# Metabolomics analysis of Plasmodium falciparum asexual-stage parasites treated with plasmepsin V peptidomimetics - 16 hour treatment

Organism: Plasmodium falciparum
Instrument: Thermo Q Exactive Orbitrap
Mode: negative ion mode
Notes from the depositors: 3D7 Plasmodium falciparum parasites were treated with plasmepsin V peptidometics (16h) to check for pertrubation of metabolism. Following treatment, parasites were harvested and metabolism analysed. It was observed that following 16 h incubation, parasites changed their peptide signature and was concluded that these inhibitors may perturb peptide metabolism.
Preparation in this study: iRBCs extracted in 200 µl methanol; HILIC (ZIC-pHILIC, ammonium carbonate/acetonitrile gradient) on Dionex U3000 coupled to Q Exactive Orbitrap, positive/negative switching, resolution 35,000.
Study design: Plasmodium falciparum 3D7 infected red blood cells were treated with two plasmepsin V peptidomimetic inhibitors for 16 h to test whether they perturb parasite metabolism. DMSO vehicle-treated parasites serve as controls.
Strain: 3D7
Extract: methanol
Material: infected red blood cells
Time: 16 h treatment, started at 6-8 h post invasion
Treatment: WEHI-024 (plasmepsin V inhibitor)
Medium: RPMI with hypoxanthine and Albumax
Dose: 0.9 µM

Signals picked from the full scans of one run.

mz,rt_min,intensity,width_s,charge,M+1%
116.929,3.52,4.0e5,31,-,-
487.306,3.54,8.5e5,9,1,34
740.502,3.55,6.7e5,13,1,34
745.505,3.57,1.2e6,13,-,-
795.520,3.57,1.0e6,13,-,-
938.478,3.57,5.2e5,18,-,-
747.520,3.58,3.8e6,13,1,48
773.536,3.58,3.3e6,13,1,59
771.521,3.58,1.5e6,12,-,-
916.496,3.58,1.5e6,17,1,70
769.505,3.58,9.1e5,13,1,47
90.058,3.58,7.8e5,6,-,-
523.876,3.58,4.9e5,11,-,-
775.550,3.60,2.4e6,14,-,-
824.549,3.60,1.2e6,12,1,52
697.483,3.60,1.0e6,13,1,51
672.470,3.60,9.0e5,13,-,-
721.483,3.60,8.0e5,13,1,55
725.510,3.60,7.9e5,15,1,54
831.502,3.60,7.1e5,16,-,-
1011.766,3.60,6.3e5,14,-,-
596.473,3.60,4.8e5,8,1,53
465.305,3.62,2.7e6,13,1,32
418.776,3.62,1.9e6,12,1,17
856.515,3.62,1.7e6,17,-,-
695.467,3.62,1.1e6,15,1,53
797.532,3.62,9.7e5,7,1,45
393.263,3.62,7.8e5,13,-,-
700.502,3.62,7.0e5,12,-,-
940.494,3.62,5.9e5,17,1,49
985.751,3.62,4.9e5,14,1,61
622.489,3.62,4.7e5,9,-,-
907.535,3.62,4.4e5,14,-,-
93.064,3.62,4.1e5,10,-,-
93.176,3.62,4.0e5,6,-,-
707.504,3.62,3.7e5,14,-,-
810.531,3.63,6.4e7,12,1,48
836.547,3.63,1.9e7,12,1,45
404.761,3.63,1.3e7,12,2,47
838.561,3.63,8.9e6,11,1,40
808.516,3.63,8.4e6,13,1,54
832.513,3.63,6.8e6,17,1,59
416.761,3.63,3.3e6,13,2,57
90.061,3.63,3.2e6,12,-,-
393.769,3.63,2.6e6,13,2,42
723.499,3.63,2.5e6,14,1,49
784.516,3.63,2.5e6,11,1,41
857.521,3.63,2.3e6,13,-,-
858.528,3.63,2.1e6,17,1,78
796.516,3.63,1.3e6,12,-,-
806.500,3.63,1.0e6,14,1,77
90.058,3.63,1.0e6,7,-,-
360.237,3.63,9.8e5,14,2,63
92.952,3.63,8.6e5,11,-,-
92.728,3.63,8.5e5,12,-,-
911.568,3.63,8.0e5,13,1,55
854.497,3.63,6.8e5,17,1,66
92.840,3.63,5.2e5,11,-,-
90.170,3.63,4.6e5,13,-,-
1000.477,3.63,4.6e5,7,-,-
359.229,3.63,4.1e5,10,-,-
87.395,3.63,4.0e5,10,-,-
834.531,3.65,1.8e7,12,1,57
786.532,3.65,8.3e6,12,1,45
417.769,3.65,3.8e6,12,2,52
673.483,3.65,3.5e6,13,1,42
782.500,3.65,2.2e6,12,1,48
403.753,3.65,1.9e6,11,2,39
90.173,3.65,1.5e6,12,-,-
883.538,3.65,1.2e6,12,1,54
379.753,3.65,1.1e6,10,2,38
391.753,3.65,6.7e5,9,-,-
346.222,3.65,6.0e5,12,-,-
87.619,3.65,5.6e5,9,-,-
89.837,3.65,4.5e5,12,-,-
942.511,3.65,4.4e5,18,-,-
823.549,3.65,3.7e5,11,-,-
894.504,3.65,3.6e5,11,-,-
788.547,3.66,1.2e7,12,1,46
885.553,3.66,4.9e6,12,1,58
760.516,3.66,4.4e6,12,1,40
863.568,3.66,2.7e6,12,1,60
861.552,3.66,2.2e6,13,1,57
671.467,3.66,2.1e6,12,-,-
392.761,3.66,1.8e6,12,-,-
699.498,3.66,1.6e6,14,-,-
701.514,3.66,1.4e6,13,1,43
830.499,3.66,1.4e6,14,-,-
419.279,3.66,7.6e5,13,2,43
90.285,3.66,5.1e5,11,-,-
780.484,3.66,5.0e5,15,1,60
913.582,3.66,4.1e5,12,-,-
810.689,3.66,3.9e5,8,-,-
1022.460,3.66,3.7e5,6,-,-
822.532,3.66,3.6e5,6,-,-
339.200,3.68,4.6e6,13,1,23
758.501,3.68,7.9e5,12,1,59
772.524,3.68,7.1e5,16,-,-
713.476,3.68,5.2e5,19,-,-
647.467,3.68,4.0e5,12,-,-
909.550,3.69,4.9e5,11,-,-
265.148,3.71,7.1e6,11,1,14
311.169,3.71,6.8e6,12,1,22
325.184,3.71,6.5e6,13,1,19
297.153,3.71,2.1e6,13,1,20
791.548,3.71,5.1e5,16,-,-
872.506,3.71,4.2e5,5,-,-
918.504,3.71,4.1e5,17,1,73
746.510,3.74,6.8e5,30,-,-
329.249,3.74,5.9e5,19,-,-
283.316,3.74,4.4e5,6,-,-
270.252,3.75,5.1e5,18,-,-
239.060,3.75,4.8e5,12,-,-
762.515,3.77,1.1e6,28,1,55
740.327,3.78,5.8e5,16,1,36
313.079,3.78,3.8e5,7,-,-
279.233,3.80,2.9e6,17,1,21
311.296,3.80,1.7e6,20,1,22
303.233,3.80,9.2e5,17,1,25
768.359,3.80,5.7e5,14,1,37
663.522,3.80,3.9e5,11,1,62
712.296,3.80,3.9e5,15,1,21
283.264,3.81,6.8e7,19,1,21
269.249,3.81,2.7e6,17,-,-
764.523,3.81,2.5e6,25,1,50
736.488,3.81,7.3e5,19,-,-
277.217,3.81,6.9e5,18,-,-
305.249,3.81,5.2e5,15,1,21
165.041,3.81,4.9e5,16,-,-
297.280,3.81,4.4e5,16,-,-
637.506,3.81,4.1e5,21,-,-
285.223,3.81,3.6e5,16,-,-
255.233,3.83,6.0e7,16,1,18
281.249,3.83,1.4e7,17,1,18
248.080,3.83,1.6e6,19,2,40
536.505,3.83,1.6e6,24,1,40
644.600,3.83,1.3e6,20,1,50
241.218,3.83,1.2e6,16,1,18
767.545,3.83,1.1e6,29,1,49
749.537,3.83,9.0e5,31,-,-
267.233,3.83,4.8e5,16,-,-
778.578,3.84,7.8e5,31,-,-
777.568,3.84,6.2e5,26,-,-
740.523,3.86,1.7e6,30,1,49
253.217,3.86,1.0e6,16,1,21
283.206,3.86,7.4e5,7,-,-
870.589,3.86,7.1e5,25,-,-
255.276,3.86,3.6e5,6,-,-
227.202,3.88,2.6e6,13,-,-
239.129,3.88,1.1e6,11,1,9
792.548,3.88,8.3e5,27,-,-
849.609,3.88,6.2e5,30,-,-
618.584,3.88,5.9e5,16,1,47
869.577,3.88,3.8e5,18,-,-
750.548,3.89,2.9e6,28,1,46
738.509,3.89,2.9e6,28,-,-
646.615,3.89,2.1e6,41,-,-
722.516,3.89,1.4e6,21,1,60
844.573,3.89,1.2e6,28,1,54
779.582,3.89,4.1e5,24,-,-
293.176,3.91,1.4e7,12,1,20
820.573,3.91,6.3e6,30,-,-
846.589,3.91,2.0e6,26,1,42
742.541,3.91,1.5e6,27,1,39
904.555,3.91,7.0e5,39,-,-
241.072,3.91,3.7e5,12,-,-
766.540,3.92,2.5e6,29,-,-
819.561,3.92,1.9e6,29,-,-
794.559,3.92,1.7e6,25,1,36
848.604,3.92,1.3e6,24,-,-
236.105,3.92,6.9e5,12,-,-
902.540,3.92,5.6e5,29,1,48
868.573,3.92,5.3e5,27,-,-
700.533,3.92,4.5e5,22,-,-
213.186,3.92,4.4e5,12,-,-
228.205,3.92,3.9e5,15,-,-
712.494,3.92,3.7e5,22,-,-
716.525,3.94,4.2e6,31,1,41
199.170,3.94,3.0e6,13,1,14
714.511,3.94,1.7e6,29,1,51
842.559,3.94,1.3e6,25,1,46
647.619,3.94,1.2e6,39,1,33
221.155,3.94,6.8e5,12,-,-
752.560,3.94,6.3e5,27,-,-
776.560,3.95,1.2e6,37,-,-
225.185,3.95,3.8e5,16,-,-
818.558,3.97,4.1e6,28,-,-
821.577,3.97,3.1e6,31,1,38
744.555,3.97,9.1e5,29,1,47
223.111,3.97,5.7e5,9,-,-
336.327,3.98,5.2e5,30,-,-
185.155,4.00,6.9e5,10,-,-
211.170,4.00,6.0e5,14,-,-
197.155,4.00,4.0e5,12,-,-
171.139,4.01,2.5e6,14,-,-
905.560,4.01,3.7e5,26,-,-
183.139,4.07,8.1e5,13,1,17
873.674,4.09,1.1e6,52,1,59
926.538,4.09,3.7e5,36,-,-
157.123,4.10,1.9e7,9,1,10
